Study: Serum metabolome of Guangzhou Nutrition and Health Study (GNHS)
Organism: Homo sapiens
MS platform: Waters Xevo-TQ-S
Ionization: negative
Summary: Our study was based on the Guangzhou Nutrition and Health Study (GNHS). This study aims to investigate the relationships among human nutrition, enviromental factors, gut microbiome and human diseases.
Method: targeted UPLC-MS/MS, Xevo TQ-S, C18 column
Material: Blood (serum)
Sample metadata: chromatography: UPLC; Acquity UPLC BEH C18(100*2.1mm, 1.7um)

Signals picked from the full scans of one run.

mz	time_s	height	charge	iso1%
337.200	669	9.7e3	-	-
434.270	672	2.3e3	-	-
567.000	682	3.7e4	-	-
334.200	683	2.3e3	-	-
340.200	684	9.6e1	-	-
334.200	690	1.2e4	-	-
434.270	693	1.2e3	-	-
346.200	696	1.7e3	-	-
434.270	697	8.3e3	-	-
334.200	698	1.5e4	-	-
434.270	700	2.8e4	-	-
346.200	700	4.1e4	-	-
334.200	703	1.0e6	-	-
337.200	703	2.3e5	-	-
434.270	705	5.5e4	-	-
346.200	706	3.6e3	-	-
434.270	713	1.8e4	-	-
434.270	719	4.0e4	-	-
